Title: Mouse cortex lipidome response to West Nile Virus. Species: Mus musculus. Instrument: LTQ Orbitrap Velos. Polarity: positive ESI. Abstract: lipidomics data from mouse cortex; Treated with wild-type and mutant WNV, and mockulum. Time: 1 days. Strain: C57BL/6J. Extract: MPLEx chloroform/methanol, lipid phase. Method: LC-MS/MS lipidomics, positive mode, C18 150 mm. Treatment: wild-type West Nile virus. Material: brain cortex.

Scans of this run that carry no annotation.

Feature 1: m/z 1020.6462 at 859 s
(512.1841 1175), (531.2719 6674), (532.3477 9999), (533.3589 2483), (534.3229 5312), (723.2805 1489), (769.7740 1184), (799.6268 1162), (859.3365 1187), (922.7573 1291), (935.5374 2337), (936.3041 1122), (957.3862 3525), (959.2305 1401), (976.5227 3640), (984.6654 1621), (988.7035 1728), (993.5477 1235), (998.2913 1944), (1002.5300 4221), (1004.3204 1598), (1014.2451 2098)

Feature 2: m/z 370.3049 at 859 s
(96.0607 713), (109.1008 1025), (155.8013 721), (166.1874 749), (169.1428 654), (173.1347 970), (182.1172 3161), (195.0353 1127), (208.7676 784), (261.0826 736), (261.2195 693), (262.2156 4162), (290.2105 6240), (327.0791 1060), (328.0804 9999), (333.9154 756)

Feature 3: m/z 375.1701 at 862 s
(263.0462 4838), (319.1087 9999), (375.1711 5590)

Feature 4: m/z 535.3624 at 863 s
(98.8713 220), (168.1953 236), (224.0677 227), (320.1126 759), (320.8755 211), (321.1151 1466), (322.1174 787), (375.1683 911), (376.1748 3342), (377.1774 9999), (378.1795 9584), (391.3547 262), (395.8487 212), (417.2135 226), (433.2401 1758), (434.2426 3318), (490.3074 596)

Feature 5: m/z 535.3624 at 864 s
(433.2531 1015), (434.2657 1565), (489.4002 2314), (490.2704 9999), (490.9265 579)

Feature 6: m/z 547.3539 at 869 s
(184.0729 9999), (185.0767 4165), (186.0775 4127), (187.0805 928), (192.8550 672), (214.1372 590), (295.1811 680), (333.9981 602), (375.1630 1395), (376.1684 1737)

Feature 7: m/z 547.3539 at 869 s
(126.0102 231), (184.1010 4288), (185.1047 2814), (186.1074 1561), (235.1823 211), (283.1108 224), (286.2662 216), (328.1576 291), (361.1125 247), (408.3695 242), (431.2927 218), (483.4844 337), (484.4709 311), (486.5813 327), (487.3824 1955), (488.3494 1126), (491.5354 527), (502.3819 573), (505.3264 378), (527.4016 472), (529.4329 8008), (530.3465 9999)

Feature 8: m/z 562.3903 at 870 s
(183.1691 809), (236.2928 1108), (306.2663 843), (356.1775 958), (362.2781 7323), (364.0700 989), (365.0275 926), (376.3755 1498), (438.4034 798), (475.2717 1929), (481.2671 1661), (485.4689 1003), (487.2365 4023), (499.2921 3801), (504.4425 1481), (517.3500 9999), (520.1686 1376), (530.3553 1205), (539.3685 2331), (544.0181 5576), (544.7258 4047), (545.5275 2259)

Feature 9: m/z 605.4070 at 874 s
(221.1647 434), (247.1341 390), (265.2581 1144), (266.2738 328), (267.2342 924), (293.1537 202), (321.2924 301), (422.4422 202), (520.3292 297), (542.2543 347), (544.1252 402), (545.3303 413), (546.4812 1060), (547.3577 9999), (549.4116 765), (560.5141 327), (570.6264 230), (574.3461 269), (587.3243 864), (588.0941 474)

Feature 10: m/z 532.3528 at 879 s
(319.1090 393), (375.1709 9999), (431.2335 8285), (487.2961 2971), (532.3531 572)

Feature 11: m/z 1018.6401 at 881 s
(423.6730 727), (473.3395 763), (509.2318 1454), (510.1812 724), (531.3433 4260), (532.3170 9999), (634.1769 1218), (636.9495 533), (647.1403 854), (670.5812 751), (680.2063 914), (733.8379 584), (769.4304 596), (806.4362 524), (828.2717 703), (878.5854 908), (889.1183 792), (892.9431 534), (946.0254 669), (957.1868 1185), (975.4713 1356), (1000.5417 592)

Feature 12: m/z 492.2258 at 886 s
(161.0358 2861), (179.0462 880), (259.0124 917), (335.0435 3357), (391.1060 9999), (447.1689 8256)

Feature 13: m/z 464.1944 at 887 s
(93.0226 1693), (93.9187 1676), (106.8522 1446), (126.1483 1434), (149.8723 1655), (171.1375 8119), (213.1249 1681), (275.0119 1741), (298.1205 1722), (299.8149 1766), (304.1091 1642), (316.9755 1490), (347.6587 1509), (349.7770 1741), (351.0350 1830), (391.1052 2580), (408.1061 9999)

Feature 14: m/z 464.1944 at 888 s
(101.9645 464), (115.0923 458), (122.9741 561), (136.9952 432), (171.0621 997), (194.0816 436), (209.2520 423), (227.0777 476), (243.1620 327), (361.1248 910), (383.7695 727), (392.1305 532), (401.3439 1545), (405.3652 991), (407.1968 2254), (408.1680 9999), (409.1942 906), (428.8115 1049), (445.2352 1310), (446.3214 5195), (447.3173 5722), (456.9753 303)

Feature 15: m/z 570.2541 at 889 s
(104.1069 2055), (105.1101 498), (124.9372 292), (125.0000 126), (167.9794 3120), (184.0730 4301), (185.0767 980), (185.9899 1182), (186.0774 289), (227.2003 531), (373.2108 423), (509.2035 3569), (527.2136 1243), (551.3321 164), (552.3343 171), (570.2557 9999)

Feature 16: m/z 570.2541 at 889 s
(167.9994 328), (184.0135 1116), (184.9824 280), (509.2218 9999), (510.3048 255), (551.3478 5746), (552.3182 1709), (553.3200 418)

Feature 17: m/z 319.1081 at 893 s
(236.1198 303), (263.0464 9999), (302.1666 568), (319.1091 3635)

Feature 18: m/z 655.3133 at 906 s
(167.9792 435), (175.0150 326), (181.0254 1260), (227.0462 423), (231.0776 319), (257.0560 243), (283.1086 1268), (313.1191 3608), (331.1295 218), (369.1813 4951), (487.1269 1474), (509.2032 874), (543.1890 9999), (570.2549 3476), (599.2517 7587), (655.3135 1760)

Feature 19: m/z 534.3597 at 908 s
(320.1122 306), (321.1146 402), (375.1707 1755), (376.1738 6830), (377.1769 7743), (431.2348 529), (432.2368 4243), (433.2396 9999), (488.3036 432), (489.3020 3928), (534.3596 997)

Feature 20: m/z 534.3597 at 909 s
(432.2548 835), (433.2326 1871), (488.3006 1846), (489.3031 9999)

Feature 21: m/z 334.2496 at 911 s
(125.9482 345), (161.0343 9999), (175.0298 2575), (179.1726 818), (253.1715 934)

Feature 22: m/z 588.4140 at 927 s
(252.2097 1295), (401.2137 1916), (417.0638 1214), (447.3294 2312), (487.2972 1274), (488.1505 2329), (506.4533 2859), (513.9154 1326), (525.4009 5268), (527.1897 8290), (528.2833 1992), (529.1763 1960), (531.2045 5605), (543.2582 8359), (544.1915 1466), (545.2764 1763), (547.3157 2496), (552.2828 1429), (553.3117 1968), (570.3683 9999), (571.3596 4077), (588.4062 7363)

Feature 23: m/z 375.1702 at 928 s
(263.0461 4882), (319.1086 9999), (375.1710 5522)

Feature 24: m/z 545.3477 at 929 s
(104.1068 6747), (105.1101 892), (182.8789 340), (184.0728 9999), (185.0765 1636), (189.8722 346), (209.1810 336), (319.1083 492), (341.8073 370), (381.2417 380), (431.2224 624), (451.7506 336), (453.1466 349), (527.3280 530), (545.3422 1009)

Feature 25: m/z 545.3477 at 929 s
(184.0824 2654), (185.1891 365), (499.4249 336), (526.4519 1775), (527.4171 9999)

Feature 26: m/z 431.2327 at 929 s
(98.9840 354), (263.0458 1025), (319.1084 5639), (375.1707 9999)

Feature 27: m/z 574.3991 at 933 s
(335.3541 516), (336.1435 279), (388.2945 214), (389.2476 9999), (389.8582 480), (403.3362 1431), (431.3061 641), (433.3967 297), (449.3989 911), (467.1069 274), (469.2530 685), (476.5027 210), (487.2835 4628), (488.2944 640), (511.3728 424), (529.3951 7402), (532.3831 366), (555.3588 422), (556.3752 4948), (557.4150 406)

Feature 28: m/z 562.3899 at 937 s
(265.1742 315), (276.2571 694), (280.0228 285), (362.0347 468), (384.3412 862), (408.2007 482), (433.2671 316), (451.2169 3376), (452.3019 9999), (453.3494 872), (462.0480 382), (475.3035 553), (487.3326 1625), (488.2633 1241), (499.4407 792), (501.2029 5488), (507.3069 914), (517.1711 418), (530.2628 383), (543.4669 351), (544.3036 3527), (545.2609 1500)

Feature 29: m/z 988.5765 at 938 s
(264.8968 1962), (352.2452 2400), (411.3240 5394), (489.5919 3196), (502.1150 9181), (503.0767 9410), (529.1760 3176), (571.2112 2210), (605.1241 2277), (625.1336 3203), (662.2753 2317), (670.4049 4474), (803.5627 1998), (827.3975 4323), (841.5807 2481), (901.4717 6411), (903.6101 9999), (929.5114 5077), (944.5439 2125), (945.5189 5433), (956.3794 2260), (971.1921 7083)

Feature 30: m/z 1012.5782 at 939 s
(338.2027 2904), (410.1163 2832), (604.6393 3120), (656.5386 4517), (661.4470 2949), (662.3632 7726), (667.4042 5285), (685.3279 2923), (809.4790 3132), (820.6312 2677), (870.6508 3846), (877.5994 3063), (927.7189 5905), (940.6675 2596), (951.5791 9999), (954.5155 2433), (955.5009 6545), (956.4663 4008), (968.5972 6081), (982.2461 2741), (993.6322 3595), (994.6260 6897)

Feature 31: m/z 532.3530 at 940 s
(319.1086 414), (375.1709 9999), (431.2336 8363), (487.2958 2717), (532.3532 514)

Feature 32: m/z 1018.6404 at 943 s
(334.3575 2036), (493.0921 1640), (509.2469 4394), (531.2825 3559), (532.2712 4428), (541.2631 1811), (676.5406 2141), (691.5569 1929), (707.2771 1586), (760.5646 1999), (865.1338 3806), (891.5049 1888), (894.5509 2739), (913.7266 5205), (931.4644 7265), (933.4043 9999), (938.7131 3757), (957.8707 3300), (974.1410 2695), (975.3416 2054), (990.6003 2273), (1003.6812 1750)

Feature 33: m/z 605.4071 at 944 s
(265.1850 2169), (267.3046 600), (279.1725 450), (293.2107 544), (321.2921 580), (323.3134 500), (341.3860 507), (376.2183 715), (433.2126 529), (435.3159 504), (505.3942 421), (507.4011 509), (542.8948 641), (544.1850 2974), (545.1971 648), (546.4340 3130), (547.3181 9999), (563.1993 525), (569.5902 1137), (573.4267 636), (587.5023 3441), (588.4608 1534)

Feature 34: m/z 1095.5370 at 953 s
(485.2880 1216), (486.2553 1045), (509.3297 1089), (510.1413 387), (511.3379 1124), (546.5468 558), (547.2887 724), (548.3580 1587), (570.2433 3420), (571.2493 612), (572.4946 1265), (593.2096 408), (643.5481 807), (793.8586 439), (837.4009 857), (936.5156 922), (976.6075 326), (1031.4181 345), (1034.5565 9999), (1035.8602 1153), (1053.1891 323), (1078.3562 806)

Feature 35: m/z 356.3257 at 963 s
(95.0803 241), (139.1852 204), (177.1576 216), (200.0424 400), (234.0695 321), (244.2646 331), (256.2578 225), (264.8971 430), (268.2288 219), (271.7309 234), (281.2653 449), (282.2743 459), (296.1930 240), (311.3054 1755), (320.3103 9999), (322.2332 298), (324.3004 232), (338.2790 1291), (339.2372 1166), (340.8275 312)

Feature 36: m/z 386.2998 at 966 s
(133.1351 793), (193.1470 756), (219.9649 835), (222.2370 964), (229.0837 893), (235.2951 867), (237.9944 918), (243.2473 1235), (256.2034 837), (260.2220 1389), (283.3286 730), (291.0557 952), (295.1544 790), (300.3463 2120), (323.2901 4006), (326.2432 3442), (341.2255 9276), (342.8727 1673), (344.3693 858), (350.1332 1811), (368.3553 9999), (369.2913 3686)

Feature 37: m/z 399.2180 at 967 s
(151.0946 895), (159.1129 571), (165.1055 3267), (166.0124 502), (177.1991 1565), (196.2132 691), (199.0644 1260), (206.0123 1588), (223.0890 329), (233.0367 1525), (235.1462 969), (249.1596 2202), (255.1614 633), (260.2729 806), (299.1582 9999), (300.2200 405), (316.1780 9015), (339.1721 325), (356.3157 576), (380.4482 395), (381.2398 2452), (382.2712 3065)

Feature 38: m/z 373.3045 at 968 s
(135.0362 991), (172.2240 769), (175.0451 873), (186.9965 4912), (227.0930 918), (228.1325 904), (229.1115 840), (243.2380 1062), (263.0917 1503), (284.7173 927), (287.9171 784), (310.2352 780), (313.2253 948), (317.0562 1333), (319.1226 1024), (328.2459 1982), (328.9953 1186), (337.1729 898), (341.1955 1225), (355.3303 9999), (356.3385 1059), (357.1276 6591)

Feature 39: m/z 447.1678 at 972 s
(141.1197 245), (159.0731 268), (177.0281 429), (204.9587 177), (215.1423 529), (222.9944 837), (241.1556 438), (258.9708 1228), (271.1991 699), (279.0878 1493), (289.1430 329), (307.2198 126), (335.1530 4533), (391.1008 6122), (392.0553 190), (429.3433 198), (430.4750 130), (447.1632 9999)

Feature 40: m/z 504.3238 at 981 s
(361.3299 466), (362.2370 374), (363.2467 2367), (443.2609 449), (484.2384 507), (486.2775 9999), (487.3021 4143)

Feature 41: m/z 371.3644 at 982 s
(111.0377 214), (129.0753 2322), (146.9142 3071), (195.0244 314), (241.0624 3669), (259.1284 9999), (268.3169 224), (280.3236 1792), (295.2074 560), (298.2975 298), (299.2694 210), (308.3093 1577), (311.0638 352), (315.2101 241), (325.1745 448), (326.2962 1479), (329.0292 1313), (335.2633 236), (343.2110 293), (353.2697 2090), (354.3837 946), (355.0045 5673)

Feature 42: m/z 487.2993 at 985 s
(315.1745 3559), (316.1273 1407), (375.1623 1208), (424.4649 228), (431.1936 7782), (441.3008 9999), (442.3193 9882), (443.1816 254), (469.3332 826), (470.3233 472)

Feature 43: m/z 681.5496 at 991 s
(194.9584 1544), (212.0499 1651), (259.1197 2010), (276.1524 2282), (277.2243 1936), (278.1940 3403), (282.1885 6972), (294.1400 9999), (352.2717 3098), (386.3279 1512), (487.4752 1765), (496.3839 1507), (497.5479 1413), (569.5065 1615), (581.5577 1421), (583.4528 1373), (605.5556 2158), (622.9143 1445), (623.5416 7392), (645.5837 1471), (663.3029 4487), (664.3015 1319)

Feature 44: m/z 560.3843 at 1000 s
(222.0242 472), (335.3125 445), (403.4195 1008), (416.3500 424), (437.3989 630), (447.2332 526), (463.3110 448), (474.9670 1710), (496.7431 1122), (497.3717 5092), (498.0132 939), (499.2195 583), (501.7289 1196), (502.5526 1310), (515.2618 3071), (516.1539 1133), (517.2568 3747), (518.1810 1087), (525.4263 750), (532.3622 651), (542.4673 3266), (543.3688 9999)

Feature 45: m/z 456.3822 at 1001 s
(156.1008 891), (184.1287 911), (233.2781 2805), (234.1868 864), (321.8613 965), (341.3514 1827), (348.2773 789), (351.6587 1388), (358.2734 944), (361.1526 992), (364.2878 853), (371.0451 3364), (374.2100 934), (375.1599 756), (385.7354 871), (393.3380 2132), (401.2897 1168), (411.3116 4760), (414.0320 1033), (437.4074 1514), (438.3881 9999), (439.3450 4484)

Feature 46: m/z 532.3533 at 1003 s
(319.1087 442), (375.1709 9999), (431.2334 8241), (487.2959 2986), (532.3545 603)

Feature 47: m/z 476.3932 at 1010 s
(109.8949 659), (128.9530 1293), (133.0855 1875), (136.9997 1177), (155.0101 1993), (164.9295 2142), (183.7977 710), (184.0727 3563), (187.8874 639), (198.9737 9999), (220.9552 2845), (340.2923 1555), (341.2658 1995), (416.2096 592), (433.2286 941), (437.2013 1376), (438.6782 650)

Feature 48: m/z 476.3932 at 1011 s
(184.0174 375), (198.9759 671), (339.3177 247), (340.3609 917), (377.1395 215), (390.9958 349), (395.3137 388), (413.2617 9999), (419.2765 252), (420.2590 667), (431.2874 5436), (432.2590 442), (458.2203 403), (459.2863 1350)

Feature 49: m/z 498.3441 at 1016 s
(104.1068 538), (184.0728 9999), (185.0765 4094), (186.0772 3415), (480.3346 314), (498.3427 290)

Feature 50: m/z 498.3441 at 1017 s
(183.9784 7104), (185.0128 3388), (186.0135 2391), (453.4183 213), (478.3561 295), (480.3393 9999), (481.3414 415)

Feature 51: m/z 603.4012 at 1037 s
(95.0855 310), (97.1008 230), (109.1012 261), (121.1007 225), (146.9815 4499), (265.2505 254), (313.2729 1899), (459.2471 9999), (518.3208 6850)

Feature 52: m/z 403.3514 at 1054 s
(95.9412 310), (106.8519 328), (119.0863 521), (127.9926 268), (128.9530 903), (135.0321 321), (135.0799 543), (208.2408 352), (283.2630 2822), (284.2660 9999), (324.9865 414), (348.3704 298), (371.4533 283), (382.7973 333), (395.1286 296)

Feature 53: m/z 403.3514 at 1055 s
(203.2333 591), (255.1660 632), (261.2933 455), (273.2671 1020), (283.2091 3142), (284.2117 9999), (298.2641 453), (311.3570 510), (319.2029 939), (329.0929 8705), (340.3152 1272), (344.1837 779), (345.2509 1012), (357.3491 2131), (358.3315 5366), (359.2635 1008), (360.2361 457), (361.2170 879), (367.3043 701), (385.2751 4189), (386.2451 3144), (388.3633 586)

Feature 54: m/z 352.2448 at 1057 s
(126.1355 902), (190.1552 893), (192.0714 1498), (193.1658 1756), (194.0697 2539), (210.0695 4462), (211.1884 1243), (226.1872 333), (226.8980 704), (236.0977 1371), (269.9572 1462), (279.2459 619), (291.9384 719), (294.9866 1048), (296.2830 1153), (306.3770 4643), (308.2022 1750), (316.2701 1239), (320.2790 930), (323.1128 1153), (334.2631 9999), (335.3815 6244)

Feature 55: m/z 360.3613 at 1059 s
(119.0424 4414), (240.2174 9999), (242.2369 295), (342.2394 460)

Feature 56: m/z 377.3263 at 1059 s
(111.0858 680), (128.9534 4445), (133.0856 2636), (137.9112 722), (140.0526 604), (149.8408 727), (185.1188 629), (195.1216 2949), (233.0828 4848), (264.0613 653), (266.7067 713), (278.1683 1002), (301.9983 703), (317.1954 1010), (321.0290 1720), (345.2091 2693), (355.2243 744), (359.2245 9999)

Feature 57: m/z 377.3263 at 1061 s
(89.0624 376), (166.8517 366), (173.0558 273), (174.1655 373), (177.0892 1167), (187.9869 402), (195.0992 2646), (226.0900 367), (233.1259 1152), (234.9440 215), (264.9032 212), (270.2714 205), (279.2192 322), (303.2278 765), (317.1085 517), (319.1108 527), (321.0786 1144), (345.2818 2016), (353.9962 265), (359.1858 9999), (360.2513 877)

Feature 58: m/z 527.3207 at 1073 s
(135.0463 209), (191.0526 4397), (342.4026 216), (386.2238 910), (397.2462 201), (398.1472 4907), (454.1195 5341), (469.4486 230), (484.2552 204), (509.4401 2475), (510.3234 9999), (518.1139 239)

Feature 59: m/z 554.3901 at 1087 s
(413.3109 9999), (496.3632 5854), (509.4405 611), (536.3331 1144), (537.4302 480)

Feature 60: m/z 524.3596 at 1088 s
(104.1068 446), (184.0729 9999), (185.0766 3498), (186.0773 2524), (506.3504 231)

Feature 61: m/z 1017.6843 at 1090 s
(104.1068 1838), (184.0729 9999), (478.3280 431), (496.3388 2052), (522.3542 522)

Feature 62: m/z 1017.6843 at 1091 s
(478.3271 1498), (496.3144 9999), (497.3728 229), (504.4502 1174), (510.3537 890), (520.4363 248), (522.3290 9848), (523.1426 334), (536.4320 628), (625.4648 4458), (679.4283 581), (958.6559 241), (999.6735 210)

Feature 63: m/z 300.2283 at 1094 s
(73.9889 58), (109.0952 206), (126.0186 148), (156.0958 370), (210.1331 349), (215.1469 266), (226.1582 388), (255.1519 457), (256.1156 553), (257.9533 153), (265.2953 967), (282.2336 1308), (298.1349 211), (300.2269 9999)
